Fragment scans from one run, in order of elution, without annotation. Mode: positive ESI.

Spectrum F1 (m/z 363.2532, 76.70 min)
strong (>30%): 247.0844 302.9807 345.2357
medium (5-30%): 149.0777 195.0829 265.1783 303.9040 305.1069 307.0576 317.2953 321.2103 335.3243 346.2918
weak (<5%): 133.0877 251.1433 306.1512 319.1946 327.2614

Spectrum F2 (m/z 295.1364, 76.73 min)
strong (>30%): 277.1385
medium (5-30%): 123.1022 179.1609 207.0710 231.1949 235.2033 237.1502 249.1306 252.1576 253.2120 259.2047 263.2931 278.1185
weak (<5%): 177.1347 209.0039 223.1931 225.1098 241.1230

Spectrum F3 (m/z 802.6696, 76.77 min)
strong (>30%): 183.9994
medium (5-30%): 759.7026 784.5571
weak (<5%): 184.8827 619.7153 742.6486 767.6776 794.3038

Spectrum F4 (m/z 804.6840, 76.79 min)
strong (>30%): 184.0388
medium (5-30%): 786.7455 787.7301
weak (<5%): 185.1335 186.0196 591.4701 663.7368 744.5935 745.5280 759.4838 761.4979

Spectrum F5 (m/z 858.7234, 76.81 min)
strong (>30%): 183.9894
medium (5-30%): 184.9554 186.0565 717.8027 798.9866 840.5985 841.6096
weak (<5%): 319.3414 574.5692 594.7018 803.2247 814.3722 816.5671

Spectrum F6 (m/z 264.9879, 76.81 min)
strong (>30%): 222.9764 223.9780 264.9866
medium (5-30%): 221.9924 224.9787
weak (<5%): 241.9872 247.9717

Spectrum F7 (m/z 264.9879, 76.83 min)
strong (>30%): 247.1901
medium (5-30%): 137.1351 163.0693 181.0919 195.2416 205.1781 206.0846 207.1139 218.1458 219.2013 223.1505 246.1874 248.0790
weak (<5%): 135.1713 177.1774 193.1769 211.0275 221.1924

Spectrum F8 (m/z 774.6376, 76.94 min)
strong (>30%): 184.0161
medium (5-30%): 731.6515 756.5233 757.4818
weak (<5%): 185.0603 504.5240

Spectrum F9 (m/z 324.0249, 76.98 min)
strong (>30%): 263.9834 264.9327
medium (5-30%): 305.1883 306.1705 306.9820
weak (<5%): 183.1619 205.2281 208.0800 221.1862 240.1440 261.2280 268.1412 277.2688 292.2151

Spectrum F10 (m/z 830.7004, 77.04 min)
strong (>30%): 183.9746
weak (<5%): 812.9855

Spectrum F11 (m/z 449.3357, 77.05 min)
strong (>30%): 389.2143 431.3734
medium (5-30%): 141.1546 142.1809 290.2697 291.2146 309.3131 346.7517 385.9368 390.0900 391.2717 393.1399 403.4795 406.1656 407.1918 413.3846 432.3852 439.8255

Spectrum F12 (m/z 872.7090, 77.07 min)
strong (>30%): 184.0386 855.9214
medium (5-30%): 492.6873 575.6449 577.6838 599.6552 687.7905 760.4612 774.8060 812.7994 813.6626 837.9375 854.5592
weak (<5%): 778.5092 787.4962 814.5121 829.6664 845.1056

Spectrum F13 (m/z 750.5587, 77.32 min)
strong (>30%): 184.0729
medium (5-30%): 185.0767 186.0767 361.2754 387.2887 398.9942 399.9948 400.9963
weak (<5%): 95.0858 316.9049 364.2599

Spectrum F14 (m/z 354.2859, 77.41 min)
strong (>30%): 103.0922 175.0474 336.2135 337.2916
medium (5-30%): 222.1614 267.0210 294.0454 295.0184 296.2226 311.9863 318.2894
weak (<5%): 118.1429 165.1445 211.0800 291.1444 308.2710 312.9131 319.1665

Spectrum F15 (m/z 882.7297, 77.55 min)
strong (>30%): 183.9923
medium (5-30%): 599.5494 614.6460 625.6270 822.7120 823.7250 846.7434 864.7466
weak (<5%): 185.0582 493.5377 590.9691 616.6178 642.7579 797.6920 821.0170 824.4635 836.4587 865.6819

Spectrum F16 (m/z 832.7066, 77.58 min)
strong (>30%): 183.9943
medium (5-30%): 185.0093 186.0143 355.0448 745.5938 814.6979
weak (<5%): 267.0652 575.5021 589.7024 773.5392 774.4353 789.5072 796.7847 810.5284 815.6953

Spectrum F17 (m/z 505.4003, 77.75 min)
strong (>30%): 487.4077 488.4056
medium (5-30%): 400.2726 420.2052 425.2567 431.2302 435.4215 445.3247 446.5023 447.3326 460.6805 461.8762 469.3839 470.2707 477.4837 482.5604 496.7409
weak (<5%): 411.3210

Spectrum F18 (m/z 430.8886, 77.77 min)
strong (>30%): 318.9361 320.9156
medium (5-30%): 208.9991 211.0047
weak (<5%): 412.3283 413.2855

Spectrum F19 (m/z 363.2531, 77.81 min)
strong (>30%): 247.0689 302.9640 345.2286
medium (5-30%): 99.1340 149.0268 195.1939 265.1131 304.0128 305.0447 317.2286 321.1385 327.2815 335.2692 346.3060
weak (<5%): 251.1087 286.9924 307.1348 319.2440

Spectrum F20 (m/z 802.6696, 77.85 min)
strong (>30%): 184.0491
weak (<5%): 510.3677 538.5354 604.4574 744.7380 784.9856 785.6443

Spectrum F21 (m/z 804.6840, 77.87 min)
strong (>30%): 184.0281
medium (5-30%): 786.7289 787.6287
weak (<5%): 184.9129 591.5442 621.8183 663.5653 744.5498 745.6948 761.9381 778.1416

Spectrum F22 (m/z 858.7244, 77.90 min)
strong (>30%): 184.0376
medium (5-30%): 185.0351 186.1099 840.6315 841.4482
weak (<5%): 576.7175 593.5396 717.8658 813.0808 842.1896

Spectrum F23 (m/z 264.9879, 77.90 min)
strong (>30%): 222.9763 223.9779 264.9866
medium (5-30%): 221.9923 224.9785
weak (<5%): 241.9874 247.9717

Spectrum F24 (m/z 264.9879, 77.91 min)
strong (>30%): 207.1278 247.1654
medium (5-30%): 132.0336 149.0516 151.1603 174.2257 177.2065 181.1149 193.1874 205.0869 209.2181 220.2224 221.1047 222.2605 223.1580 233.0854 246.1785 248.2043

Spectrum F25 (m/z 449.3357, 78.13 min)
strong (>30%): 389.1518 391.0988 431.3452 432.3347
medium (5-30%): 141.0516 290.3130 291.1601 308.1566 309.1678 353.2833 371.2862 375.3579 390.1673 393.1611 403.3268 405.1720 413.2907 433.2265

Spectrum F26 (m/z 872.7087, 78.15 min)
strong (>30%): 184.0187 855.7148
medium (5-30%): 185.0231 575.6403 577.4177 687.8134 812.5403 813.8817 854.4846
weak (<5%): 241.1182 434.6892 463.5351 490.5494 496.3544 634.4807 732.8567 815.2045 836.0454

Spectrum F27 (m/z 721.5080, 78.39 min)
strong (>30%): 184.0992 661.5751 703.5161
medium (5-30%): 185.0252 527.4127 552.4956 565.7130 579.4604 594.4543 595.4041 660.8715 662.6263 663.4275 677.2998 678.2795 689.4583 702.7369 704.6049

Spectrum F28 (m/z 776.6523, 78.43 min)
strong (>30%): 183.9435
medium (5-30%): 184.9647 385.3767 718.4810 732.3162 733.7631 758.2242 759.6647 767.5609
weak (<5%): 408.8766 591.4945 604.9078 666.7791 674.6827 716.6277 719.4642 752.8260 761.7539

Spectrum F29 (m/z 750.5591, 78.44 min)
strong (>30%): 184.0729
medium (5-30%): 185.0764 186.0777 316.9022 398.9941 399.9965 400.9966
weak (<5%): 91.0541 95.0854 119.0856 125.0002 314.9008 315.9026 387.2883

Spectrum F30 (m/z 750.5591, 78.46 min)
strong (>30%): 184.0459 364.3153 692.0055 731.8435 732.5626
medium (5-30%): 185.0925 387.2054 390.3366 609.6235 690.4299 691.1198 692.9324 706.1781 707.4415 714.2874 715.3950 733.4722 741.3492

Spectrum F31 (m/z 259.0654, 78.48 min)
strong (>30%): 199.2109 231.2666 241.2725
medium (5-30%): 121.1055 131.0984 156.9986 165.1949 169.1657 175.1969 200.1374 201.1212 203.1047 213.0853 217.1302 223.1194 230.2491 240.1443 242.0120

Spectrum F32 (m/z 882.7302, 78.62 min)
strong (>30%): 183.9939
medium (5-30%): 599.5526 600.4785 614.3970 625.4911 626.6053 822.4689 823.6671 864.0317 865.0052
weak (<5%): 504.4038 508.5089 577.6882 616.7334 797.6387 839.6421 850.8148 860.4731

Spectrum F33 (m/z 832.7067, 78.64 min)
strong (>30%): 184.0006 185.0847
medium (5-30%): 186.0617 355.1072 576.6315 577.3867 745.7290 772.8068 814.7758 815.6986
weak (<5%): 492.3690 594.4438 638.6055 664.4660 701.5049 702.4536 796.7233 804.5427

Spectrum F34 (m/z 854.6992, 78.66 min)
strong (>30%): 183.9825 795.6813
medium (5-30%): 794.7229 796.8184 836.7760 837.7178
weak (<5%): 309.2099 571.5210 581.3321 588.5887 598.5446 629.7529 671.8586 769.5500 797.6495 808.6345 818.7574 845.5363

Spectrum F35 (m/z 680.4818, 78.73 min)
strong (>30%): 595.3063 620.6558 624.4493 635.6071 661.8281 662.4832 663.4874
medium (5-30%): 424.2680 430.2682 471.2742 477.7452 492.3716 592.5392 598.8842 607.0018 620.0220 621.8555 638.4514

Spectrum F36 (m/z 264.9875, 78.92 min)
strong (>30%): 222.9764 223.9780 264.9867
medium (5-30%): 221.9924 224.9786
weak (<5%): 247.9719

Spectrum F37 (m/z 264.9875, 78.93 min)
strong (>30%): 247.1828
medium (5-30%): 163.1463 181.0636 191.0337 204.1351 205.1098 207.0047 208.0561 221.1940 246.1613 248.3131
weak (<5%): 121.0931 151.1390 169.0277 195.2223 205.9622 220.2287 222.1308

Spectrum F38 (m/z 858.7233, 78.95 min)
strong (>30%): 184.0029
medium (5-30%): 185.0862 186.0829 798.5751 839.9431 840.6355 841.6404
weak (<5%): 594.6096 602.6023 717.7343 799.5874 801.0718 816.0074 823.7595 849.4489 850.2332

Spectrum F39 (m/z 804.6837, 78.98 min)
strong (>30%): 183.9859
medium (5-30%): 185.0930 744.5190 786.7668 787.7836
weak (<5%): 186.0940 545.3627 548.6381 566.4521 591.4752 761.4591 775.2051 784.3917 786.1648

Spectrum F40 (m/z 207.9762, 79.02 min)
strong (>30%): 190.1056
medium (5-30%): 124.1553 151.1116 180.2215 189.1827 191.0810
weak (<5%): 108.1145 148.0746 165.1176

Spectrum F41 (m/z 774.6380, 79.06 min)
strong (>30%): 183.9897
medium (5-30%): 756.6533 757.5020
weak (<5%): 184.9449 510.5539 717.0402 731.6465

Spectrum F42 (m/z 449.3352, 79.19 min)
strong (>30%): 389.1760 431.3397 432.2702
medium (5-30%): 141.1589 142.1006 179.0479 290.2073 291.1699 349.0821 361.2181 365.3728 391.2341 392.1142 403.3312 405.4076 406.2936 407.1596 433.4011

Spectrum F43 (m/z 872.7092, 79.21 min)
strong (>30%): 184.0358 854.6378 855.7316
medium (5-30%): 490.5696 575.7938 757.4921 760.5247 802.8174 812.6532 813.8807 828.7906 829.8060 844.0663
weak (<5%): 574.3883 599.8992 616.6285 638.2935 748.8119

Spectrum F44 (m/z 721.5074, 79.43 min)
strong (>30%): 183.9967 703.5070
medium (5-30%): 185.0146 465.5056 594.3453 595.3870 615.7034 635.7890 660.5608 661.4821 663.2609 675.5931 678.9089 689.3086 697.3713 702.8646
weak (<5%): 355.2168 653.9388

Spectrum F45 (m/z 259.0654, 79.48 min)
strong (>30%): 156.9523 199.0757 217.1421 241.2525 242.2050
medium (5-30%): 90.1232 133.1073 151.0924 156.0012 159.2045 163.0886 182.1334 183.1743 185.2189 189.2166 212.0748 227.2206 240.2130

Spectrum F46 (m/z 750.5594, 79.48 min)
strong (>30%): 184.0731
medium (5-30%): 185.0766 186.0771 387.2894 398.9935 399.9956 400.9969
weak (<5%): 95.0857 207.9697 316.9022 361.2738

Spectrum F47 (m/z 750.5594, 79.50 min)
strong (>30%): 183.9814 692.0602 706.5898 731.7991 732.6753
medium (5-30%): 185.1205 186.0143 361.2567 364.3026 390.2325 563.2610 665.4392 676.4978 689.8341 690.8163 707.7476 714.1429 733.7827

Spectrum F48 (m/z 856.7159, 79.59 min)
strong (>30%): 183.9859
weak (<5%): 592.5514 838.1349

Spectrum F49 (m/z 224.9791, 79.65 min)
strong (>30%): 179.0587 207.1611
medium (5-30%): 138.1051 164.0760 180.9696 187.1240 193.0698 197.0750
weak (<5%): 183.0416

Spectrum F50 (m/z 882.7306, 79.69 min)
strong (>30%): 184.1597 823.8206
medium (5-30%): 599.6597 600.6195 625.6301 797.7101 864.4983 865.2584 873.8521
weak (<5%): 508.3868 597.6171 614.7384 616.6310 626.6556 723.6991 822.6508 853.8770 865.9338

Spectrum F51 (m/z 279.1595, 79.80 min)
strong (>30%): 205.0840 261.2043 279.1619
medium (5-30%): 167.1725 181.0186 187.1187 191.1347 193.2259 211.2248 215.2202 219.1800 220.1124 221.0872 233.2126 235.0883 238.0687 251.2300
weak (<5%): 243.1422

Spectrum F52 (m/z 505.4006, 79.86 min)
strong (>30%): 445.2420 487.3484 496.6967
medium (5-30%): 221.0127 293.1458 403.2397 417.2544 428.2863 429.3020 431.2761 447.2155 461.3936 462.4184 469.4185 470.3165 475.4465 488.3995 497.5407

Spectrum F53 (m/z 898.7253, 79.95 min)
strong (>30%): 184.0955 599.6158 880.9767 881.8401
medium (5-30%): 601.6527 725.5098 784.1188 812.8595 837.9988 838.9993 840.0262 840.9534 842.1418 863.9889 880.2690 889.9791
weak (<5%): 551.8372 684.6360

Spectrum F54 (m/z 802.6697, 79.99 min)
strong (>30%): 184.0018
medium (5-30%): 784.8291
weak (<5%): 634.5087 744.7059 785.5994

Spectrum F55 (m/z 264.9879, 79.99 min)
strong (>30%): 222.9764 223.9780 264.9867
medium (5-30%): 221.9926 224.9787
weak (<5%): 247.9720

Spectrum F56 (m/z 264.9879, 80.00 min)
strong (>30%): 247.1089
medium (5-30%): 122.1419 169.1164 181.0587 201.1834 204.1399 205.1294 206.1311 207.0183 223.0632 229.1654 246.2202 248.0169
weak (<5%): 121.0842 168.1560 172.2098 219.2134 237.0834

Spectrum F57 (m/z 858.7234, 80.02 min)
strong (>30%): 183.9834
medium (5-30%): 185.1298 840.6274 841.6310
weak (<5%): 186.0406 575.2723 602.7070 673.6644 798.4607 799.4004 800.4055 816.8307 835.2836 850.0823

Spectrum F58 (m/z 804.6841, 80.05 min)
strong (>30%): 184.0075
medium (5-30%): 185.0790 591.5502 786.6473
weak (<5%): 621.6667 663.5576 744.5659 745.6458 768.5504 787.7502 788.5593

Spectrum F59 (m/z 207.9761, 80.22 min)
strong (>30%): 151.1484 164.1550 166.1255 190.0812 191.0943
medium (5-30%): 137.0247 138.0631 152.0946 161.9802 179.2216 189.0338 200.8928

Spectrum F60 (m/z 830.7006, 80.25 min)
strong (>30%): 183.9894

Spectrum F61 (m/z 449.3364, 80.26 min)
strong (>30%): 389.1562 391.0076 431.3131
medium (5-30%): 179.0090 290.2049 291.1615 347.2122 361.3321 392.2921 393.3294 403.8155 405.3141 406.3392 407.3015 421.2747 432.3122 433.2986 440.4378

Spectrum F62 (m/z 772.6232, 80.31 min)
strong (>30%): 183.9459
medium (5-30%): 714.3011 729.5198 737.3822 754.6777 755.6490
weak (<5%): 467.4815 473.4973 480.9151 503.2978 508.4915 516.6907 614.4159 703.1279 713.1685 719.1957 730.4547 763.3148

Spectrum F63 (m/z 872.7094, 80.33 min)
strong (>30%): 184.0102 854.6096 855.7671
medium (5-30%): 492.4017 575.7417 687.7155 812.7539 813.7651 837.0580
weak (<5%): 410.1463 464.4940 491.4951 589.4181 590.4337 617.5735 789.2139 798.8164 810.9111

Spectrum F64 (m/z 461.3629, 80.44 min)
strong (>30%): 303.2033 401.1297 403.3529 443.3097 444.3453
medium (5-30%): 141.0681 155.1479 235.2598 289.1282 307.1707 399.4361 400.4927 402.1401 415.2339 416.4778 419.2819 425.1812 459.3130

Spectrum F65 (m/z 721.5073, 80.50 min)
strong (>30%): 184.0026 702.8199 703.4666
medium (5-30%): 532.1475 576.4315 579.4597 581.3176 594.4180 595.3483 603.4722 632.4351 657.4209 660.9979 661.8451 662.8943 677.5712 691.6260 704.5028

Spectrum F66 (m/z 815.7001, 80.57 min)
strong (>30%): 184.0667 797.8485
medium (5-30%): 545.5682 621.4159 641.3125 702.5250 719.8335 725.5226 755.7996 756.5330 757.6335 768.9440 772.4573 773.4984 775.0652 779.4576 790.4641 798.6788

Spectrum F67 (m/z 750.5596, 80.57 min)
strong (>30%): 184.0730
medium (5-30%): 185.0766 186.0769 314.9044 316.9026 398.9937 399.9961 400.9965
weak (<5%): 95.0854 109.1025 125.0003 266.9881 315.9026 387.2913

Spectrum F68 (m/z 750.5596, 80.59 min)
strong (>30%): 184.0186 185.0376 364.3199 390.2695 692.1113 707.5699 732.5435
medium (5-30%): 361.2791 387.3172 610.1023 652.4980 665.4110 689.7428 690.4187 691.4133 706.5667 731.6240 733.3158

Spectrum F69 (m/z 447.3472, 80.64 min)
strong (>30%): 141.0273 289.1044
medium (5-30%): 85.0620 99.0700 149.0295 307.2254 389.2232 429.2792
weak (<5%): 387.1099 390.1473 404.9223

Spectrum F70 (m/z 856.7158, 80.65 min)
strong (>30%): 183.9999
weak (<5%): 592.6367 796.5709 839.0135

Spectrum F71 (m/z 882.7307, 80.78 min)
strong (>30%): 184.0534 823.8324
medium (5-30%): 599.6085 600.4459 616.6813 626.6323 822.7063 839.7944 864.6584 865.4326
weak (<5%): 601.6902 614.7001 797.9254 811.9371 824.9049 838.7328 841.2336 846.4849

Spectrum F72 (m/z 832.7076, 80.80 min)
strong (>30%): 184.0062 185.0661
medium (5-30%): 186.2105 355.1641 561.4195 577.0773 649.7413 772.8197 773.7197 774.9634 814.6199 815.5531
weak (<5%): 436.2697 747.2960 797.3365 810.4275 816.4115 823.0430

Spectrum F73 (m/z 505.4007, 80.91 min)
strong (>30%): 445.1590 487.3352 488.3291 496.7105
medium (5-30%): 221.1909 291.1293 347.1228 410.9979 429.2811 431.3545 442.1948 443.3983 446.4866 447.3054 462.3505 463.3364 475.2151 489.2483

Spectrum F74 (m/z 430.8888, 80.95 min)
strong (>30%): 318.9380 320.9092
medium (5-30%): 208.9111
weak (<5%): 210.9581 320.2429 413.2823

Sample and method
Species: Homo sapiens
Mass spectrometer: LTQ Orbitrap Velos
Study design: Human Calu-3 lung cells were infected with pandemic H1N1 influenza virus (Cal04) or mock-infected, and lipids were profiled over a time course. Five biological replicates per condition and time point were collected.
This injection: material: cultured lung cells, lipid extract; method: lipidomics LC-MS/MS, positive mode, C18 column, LTQ Orbitrap Velos; extract: MPLEx chloroform/methanol, organic phase (lipids); time: 12 h; treatment: mock infection; strain: Calu-3
Dataset: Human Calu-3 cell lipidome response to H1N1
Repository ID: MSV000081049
